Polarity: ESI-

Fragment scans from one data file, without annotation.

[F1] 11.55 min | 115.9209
• 99.927/55
• 115.921/100

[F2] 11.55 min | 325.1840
• 183.012/1
• 325.184/100

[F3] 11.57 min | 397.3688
• 297.243/1
• 397.369/100

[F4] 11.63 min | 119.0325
• 101.006/100
• 101.924/58

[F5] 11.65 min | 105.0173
• 76.452/39
• 89.573/35
• 94.946/46
• 99.393/45
• 101.206/41
• 101.373/44
• 105.017/100

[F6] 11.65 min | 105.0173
• 76.452/39
• 89.573/35
• 94.946/46
• 99.393/45
• 101.206/41
• 101.373/44
• 105.017/100

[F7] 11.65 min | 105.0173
• 76.452/39
• 89.573/35
• 94.946/46
• 99.393/45
• 101.206/41
• 101.373/44
• 105.017/100

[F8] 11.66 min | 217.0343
• 132.982/2
• 174.992/100
• 189.008/8
• 217.034/29

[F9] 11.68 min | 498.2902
• 498.290/100

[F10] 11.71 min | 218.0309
• 87.007/1
• 174.992/3
• 175.996/5
• 200.020/1
• 218.031/100

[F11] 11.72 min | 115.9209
• 99.927/50
• 115.921/100

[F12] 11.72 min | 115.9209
• 99.927/50
• 115.921/100

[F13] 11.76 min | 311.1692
• 183.012/2
• 251.114/2
• 311.169/100

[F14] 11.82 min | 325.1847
• 183.012/1
• 325.185/100

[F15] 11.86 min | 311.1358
• 183.012/62
• 251.114/100

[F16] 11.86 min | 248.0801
• 92.945/1
• 100.966/1
• 130.916/1
• 184.002/7
• 248.080/100

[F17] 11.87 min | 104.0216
• 94.481/92
• 97.861/95
• 101.862/100

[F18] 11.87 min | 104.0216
• 94.481/92
• 97.861/95
• 101.862/100

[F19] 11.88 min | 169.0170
• 87.009/100
• 107.919/47
• 112.017/82

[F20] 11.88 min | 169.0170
• 87.009/100
• 107.919/47
• 112.017/82

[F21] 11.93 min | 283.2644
• 283.265/100

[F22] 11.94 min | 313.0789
• 91.023/100
• 93.002/8
• 126.905/45
• 253.110/14
• 297.048/5

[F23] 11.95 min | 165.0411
• 93.002/2
• 121.030/3
• 144.145/1
• 145.030/2
• 149.010/100
• 165.041/37

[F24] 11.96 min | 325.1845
• 183.012/1
• 325.185/100

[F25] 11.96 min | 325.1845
• 183.012/1
• 325.185/100

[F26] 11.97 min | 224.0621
• 79.958/3
• 96.961/100
• 216.046/2
• 224.062/5

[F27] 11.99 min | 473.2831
• 473.283/100

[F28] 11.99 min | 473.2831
• 473.283/100

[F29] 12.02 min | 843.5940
• 168.043/4
• 224.069/1
• 255.233/1
• 279.233/100
• 280.236/10
• 281.249/7
• 282.251/4
• 283.264/27
• 305.250/6
• 306.252/6
• 508.341/6
• 769.557/4
• 769.625/5
• 770.570/18

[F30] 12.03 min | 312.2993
• 91.023/7
• 126.905/25
• 252.115/1
• 253.110/5
• 312.300/100
